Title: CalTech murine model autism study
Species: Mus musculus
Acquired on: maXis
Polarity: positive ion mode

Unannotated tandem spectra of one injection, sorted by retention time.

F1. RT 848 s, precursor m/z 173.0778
         m/e           RA
=========================
    114.0471            4
    130.0662            6
    173.0775          100

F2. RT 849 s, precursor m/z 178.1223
         m/e           RA
=========================
    119.0500           13
    120.0566           10
    136.0575            8
    136.0870            9
    161.1032           12
    162.0995            7
    164.1153            7
    178.1249          100

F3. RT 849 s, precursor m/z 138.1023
         m/e           RA
=========================
    137.0452            5
    137.1070           87
    137.1684           15
    138.0670            7
    138.1004          100

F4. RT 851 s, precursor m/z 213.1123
         m/e           RA
=========================
    129.0512           12
    171.0918            5
    171.1509            9
    172.0695            7
    213.1115          100

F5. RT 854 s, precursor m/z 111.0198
         m/e           RA
=========================
     97.0097          100

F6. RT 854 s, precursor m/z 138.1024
         m/e           RA
=========================
    116.9703            5
    138.1024          100

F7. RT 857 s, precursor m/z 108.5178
         m/e           RA
=========================
    107.9590           10
    108.0568           29
    108.0821          100
    108.9456           14

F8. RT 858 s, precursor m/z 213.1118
         m/e           RA
=========================
    130.0847           11
    131.1182            8
    131.9231            3
    174.1049            3
    192.0013            4
    213.1107          100

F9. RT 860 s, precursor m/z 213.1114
         m/e           RA
=========================
     87.0552            6
    130.0868            5
    131.0554            6
    137.0938            6
    170.1927            8
    171.1909            8
    211.0968           16
    213.1114          100

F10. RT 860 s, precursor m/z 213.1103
         m/e           RA
=========================
    129.0446            5
    131.0916            5
    172.0701            5
    173.0788            7
    174.0879            4
    174.1139            5
    213.1128          100

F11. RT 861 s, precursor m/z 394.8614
         m/e           RA
=========================
     90.9771          100
    101.0711           10
    132.9874           13
    156.0074            7
    158.9602           56
    179.1045           10
    184.8864            9
    189.8128            6
    226.9523           61
    243.0999            7
    257.9974            6
    261.0567            9
    278.1150           10
    282.9526            5
    283.0569            9
    301.6777           12
    310.8308            9
    314.1649            9
    321.3192           12
    348.2534           11
    354.2543            9
    355.2226            9
    393.2151           10

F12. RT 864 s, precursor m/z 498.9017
         m/e           RA
=========================
     89.0600           12
     90.9745           41
    115.9668            8
    135.0040           13
    158.9635           24
    162.9978           17
    164.9253            8
    174.9146            8
    184.8864           13
    191.0554           13
    226.9523          100
    227.9564            9
    252.8620            9
    256.1071            9
    267.1194            8
    296.9696            9
    298.9709           11
    312.1658            7
    330.9254            9
    343.0152           11
    362.8624            9
    362.9156           14
    385.2359            8
    430.9154           11
    452.9387            9
    495.4757            9
    496.3076            9
    497.0167            9

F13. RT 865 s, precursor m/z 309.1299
         m/e           RA
=========================
     90.9763           12
    184.0154            5
    203.0056            8
    227.1312           11
    238.9082            6
    240.9648           11
    242.0671            7
    242.8466            7
    244.0618            6
    261.1228            8
    265.1400            5
    290.2810           12
    307.1328           12
    307.1549           15
    307.1884            7
    309.1326          100

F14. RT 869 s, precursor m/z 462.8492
         m/e           RA
=========================
     90.9758           29
    107.9660            7
    132.9846            9
    139.1120            8
    158.9638           55
    179.1760           10
    190.9015            8
    192.9506            6
    213.0071            6
    214.2132            8
    226.9512          100
    227.0348            8
    227.0777            8
    237.7732            6
    255.9751            5
    270.9950            8
    282.0421            6
    282.9562            6
    294.9336           16
    324.9870            5
    326.8754            9
    326.8965           12
    329.2522            6
    343.3238            7
    396.9134            7
    430.2676            7
    430.8714            8
    445.2751            6

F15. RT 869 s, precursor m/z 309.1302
         m/e           RA
=========================
    125.0716            5
    140.9044            8
    160.0019           10
    173.0785            5
    226.9493            6
    243.0219            6
    243.1685            6
    243.9461            8
    244.0779            7
    247.0956            4
    274.0913            5
    288.1020            7
    307.2274            5
    309.1328          100

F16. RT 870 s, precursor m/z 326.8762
         m/e           RA
=========================
     90.9766          100
    115.9673           10
    158.9619           78
    190.0251           11
    190.0435            7
    190.9689            7
    191.0356            8
    192.8661            6
    208.0882            7
    213.8774            7
    216.9262            7
    233.8996            7
    235.8963            6
    250.1519            8
    252.0069           10
    261.8913           20
    262.8877            6
    264.8864            6
    267.0549            5
    277.0352            8
    279.9055            7
    282.9092            7
    284.1114            6
    288.9775            6
    325.0054            6
    325.1738            7
    325.2394            9
    325.2643            5

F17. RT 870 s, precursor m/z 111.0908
         m/e           RA
=========================
     88.0024           15
     98.0068            7
    100.9506            5
    106.0057           22
    111.0896          100

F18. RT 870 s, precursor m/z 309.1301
         m/e           RA
=========================
     90.9776            8
     91.1012            5
     92.0443           11
    102.0716            7
    107.9634            7
    164.0323            9
    190.0164            8
    220.1070           10
    226.9470            8
    235.1449            6
    237.1232            8
    240.9012            8
    240.9708            9
    242.0586            6
    265.9461            8
    267.1139           13
    275.0988            7
    281.1618            8
    307.1856           13
    307.2224            6
    309.1291          100

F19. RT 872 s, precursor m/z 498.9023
         m/e           RA
=========================
     90.9770           31
    110.0565            9
    158.9622           38
    162.9811            4
    164.0124            6
    184.8878            8
    185.1178            9
    226.8773           11
    226.9491          100
    247.0550            9
    259.0862            8
    294.9388           21
    299.9738           13
    317.0900            9
    327.8763            6
    332.0963            9
    354.9060            9
    361.2669            7
    362.9070           21
    362.9367           20
    430.9205           12
    496.2548            6
    496.5223           13
    496.5810            8
    496.9764            6
    497.1794            9
    497.2745           19

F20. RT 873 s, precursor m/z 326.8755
         m/e           RA
=========================
     88.0764            6
     90.9763           56
    115.9536            9
    116.9719            6
    121.0585            6
    130.0799            8
    151.1452            6
    158.9630          100
    159.9696            8
    162.1033            7
    165.0925            8
    198.9568            6
    202.0916            5
    208.9109            8
    216.9151            8
    230.1406            5
    243.1145            7
    243.8816            9
    246.1577            8
    253.9080            6
    261.1408            6
    261.8866           11
    262.9034            5
    269.1309            8
    284.9085            6
    284.9812            9
    286.9011            8
    325.1598            6

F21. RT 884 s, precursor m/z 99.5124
         m/e           RA
=========================
     78.9993            3
     83.9938            4
     87.0063            8
     88.0037           50
     89.0018           10
     96.0102            4
     96.9406            4
     96.9746            2
     97.0099          100
     98.0074           10

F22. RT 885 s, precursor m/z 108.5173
         m/e           RA
=========================
     87.0089           21
     89.9507           24
     90.9461           18
     97.0100          100
     98.0137           61
     98.9505           24
    100.0229            9
    105.0168           25
    106.0137           46

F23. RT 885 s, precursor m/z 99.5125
         m/e           RA
=========================
     78.9985            4
     79.9961            5
     87.0059            8
     88.0049           41
     89.0024           13
     89.9516            4
     92.9285            6
     92.9450            3
     94.9783            5
     96.0100            9
     96.9875            6
     97.0098          100
     98.0077           12

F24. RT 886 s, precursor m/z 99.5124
         m/e           RA
=========================
     78.9960            3
     79.0188            5
     87.0077            4
     88.0025           43
     90.9464            6
     92.9519            4
     93.0021            6
     93.9988            4
     96.0061            3
     97.0100          100
     98.0085            8

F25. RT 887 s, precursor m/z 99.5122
         m/e           RA
=========================
     77.9978            1
     78.9998            2
     83.9978            2
     86.0012            1
     87.0033            3
     88.0042           53
     89.0010            6
     92.9451            3
     96.0083            2
     97.0096          100
     97.8742            1
     98.0069           17

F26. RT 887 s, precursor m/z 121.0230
         m/e           RA
=========================
     88.0052           59
     88.0236           31
     95.0137           31
     96.9425           50
     97.0098           27
     98.9510           40
     99.9492           42
    106.0102           27
    106.9365           42
    109.0176           47
    111.0196           49
    114.9793           70
    115.9609           23
    116.9740           20
    117.9614           20
    118.0255          100
    118.9665           96

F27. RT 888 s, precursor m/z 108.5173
         m/e           RA
=========================
     76.9976            4
     77.9948            4
     86.0058            9
     87.0048           27
     87.0689            4
     88.0036           13
     89.0066           10
     95.0117           14
     95.0330            5
     96.0090           20
     97.0083           20
     97.0293            4
     98.0140          100
     98.1278            4
    106.0151            7

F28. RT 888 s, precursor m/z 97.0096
         m/e           RA
=========================
     77.0009           37
     78.0000           25
     85.0079           39
     86.0069          100
     86.9419           19
     87.0042           40
     87.0493           18
     88.0060           23
     94.0126           70
     97.0087           68

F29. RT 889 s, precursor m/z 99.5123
         m/e           RA
=========================
     74.9375            1
     78.0006            5
     78.9988           11
     79.9975            2
     82.9964            4
     87.0043           54
     88.0039           39
     89.0024            7
     90.9479            7
     92.9483            4
     95.0087            1
     96.0090           45
     97.0098          100
     98.0083           14

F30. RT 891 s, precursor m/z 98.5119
         m/e           RA
=========================
     77.0011            1
     78.0000           10
     80.1108            1
     82.9980            1
     86.0058            6
     87.0041          100
     88.0047            3
     90.0058            1
     90.9478            4
     95.0112            7
     96.0096           81
     97.0094           10

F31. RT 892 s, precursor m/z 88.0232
         m/e           RA
=========================
     77.0013           17
     77.9980           18
     82.9976            8
     86.0059          100
     86.0464            7

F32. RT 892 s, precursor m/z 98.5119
         m/e           RA
=========================
     77.0042            1
     77.9988           11
     86.0054            5
     87.0042          100
     88.0050            2
     88.0250            1
     90.0089            2
     90.9465            4
     95.0113            6
     96.0089           97
     97.0093           11

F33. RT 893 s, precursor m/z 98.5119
         m/e           RA
=========================
     77.9983           12
     86.0060            2
     87.0040          100
     88.0059            2
     88.9524            2
     90.9472            5
     95.0109            3
     96.0093           72
     97.0098            3

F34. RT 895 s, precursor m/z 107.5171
         m/e           RA
=========================
     76.9989          100
     79.0215           62
     81.9979           32
     86.0034           82
     88.9500           37
     93.0215           28
     95.0120           72
     96.0102           23
     97.9542           18
     98.0148           37
    100.9404           20
    105.9534           24

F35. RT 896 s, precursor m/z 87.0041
         m/e           RA
=========================
     79.0204            9
     85.0076            6
     87.0043          100

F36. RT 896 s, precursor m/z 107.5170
         m/e           RA
=========================
     77.0026           14
     79.0209           13
     85.0062           20
     85.9797           11
     86.0049          100
     87.0036           13
     95.0107           27
     96.0084           10
     96.9838            9
     97.9498            7
    105.0035           12

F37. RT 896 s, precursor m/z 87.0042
         m/e           RA
=========================
     85.0087            9
     87.0052          100

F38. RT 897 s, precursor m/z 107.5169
         m/e           RA
=========================
     77.0021           10
     79.0212           14
     86.0064          100
     87.0036           16
     88.0226           16
     88.9319           11
     88.9512           47
     89.9386           13
     90.9483           11
     92.9568            9
     94.9815           13
     95.0139           28
     95.1051            9
     96.0105           30
     97.9517           20
     97.9829           22
    105.0150           12

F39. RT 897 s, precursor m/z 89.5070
         m/e           RA
=========================
     77.9991            8
     86.0065            7
     87.0042          100
     88.0037            1

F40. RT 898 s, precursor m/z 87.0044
         m/e           RA
=========================
     77.0025            2
     77.9992           11
     82.9950            1
     84.9597           10
     85.0086            1
     87.0044          100

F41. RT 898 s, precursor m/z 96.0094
         m/e           RA
=========================
     75.9508            1
     77.0007            3
     77.9989           15
     81.9365            1
     83.0377            2
     86.0071           47
     87.0043          100
     87.9071            1
     90.9478           17
     91.9987            1
     96.0096           62

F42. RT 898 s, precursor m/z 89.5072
         m/e           RA
=========================
     77.0018            1
     77.9994           12
     81.9394            1
     82.9952            1
     86.0074            6
     87.0047          100
     88.0047            4

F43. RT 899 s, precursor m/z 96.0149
         m/e           RA
=========================
     77.9990           13
     81.9381            2
     82.9968            2
     86.0077           20
     87.0043          100
     88.0058            1
     88.9520            2
     90.9479            7

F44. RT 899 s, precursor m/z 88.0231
         m/e           RA
=========================
     77.9678            7
     77.9989          100
     78.9994           12
     81.9351           14
     86.0070           65

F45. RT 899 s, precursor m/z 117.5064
         m/e           RA
=========================
     74.9378           43
     75.9485           20
     79.0211           34
     85.9463           20
     90.9466           35
     92.9485           23
     94.0118           49
     94.9450           31
     96.1222           22
     96.9983           32
     97.9711           62
     97.9911           39
    100.9463           31
    105.9336           38
    105.9974           52
    107.0136           19
    108.0110           19
    109.9465           21
    112.9556           35
    113.9604           79
    115.9381           38
    115.9628          100
    115.9794           98

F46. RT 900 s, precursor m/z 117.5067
         m/e           RA
=========================
     74.9369           55
     85.9440           46
     87.0046           19
     89.9635           22
     90.9536           44
     92.9474           40
     96.0130           25
     97.9671           76
    104.0155           40
    105.9333           32
    105.9956           69
    107.9527           19
    108.9597           31
    112.9557           39
    113.9653           84
    115.0048           29
    115.9459           29
    115.9628          100
    116.0042           79

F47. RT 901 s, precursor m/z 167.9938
         m/e           RA
=========================
     84.9602          100
     90.9028            7
     90.9468            4
     97.9602            5
    102.9681           12
    108.9579            4
    110.9369            4
    115.9662            4
    121.0077            5
    125.9851           12
    126.9725           16
    128.0256            6
    128.9538            7
    129.9753            4
    132.9805            5
    135.0498            5
    140.9488           11
    142.9706            4
    143.9962            7
    144.9817            5
    146.9722            4
    150.1566            5
    150.9536            6
    154.9509            4
    155.9762            7
    159.9668            4
    162.0112            9
    165.0069            4

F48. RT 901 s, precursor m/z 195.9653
         m/e           RA
=========================
     84.9588           10
     90.9480           14
    107.0506            7
    108.9580            6
    111.9814            8
    120.9559            4
    129.9953            8
    132.9555            4
    134.9541           26
    144.9780            7
    147.9554            5
    150.9687           18
    151.9875            5
    152.9661           12
    154.9413            4
    154.9673            7
    155.9744           62
    170.9192            7
    170.9734            8
    171.9853            6
    172.9732            6
    172.9881            4
    173.0074            7
    173.9848          100
    174.9840            5
    191.8888            5
    191.9913            5
    194.1190            6
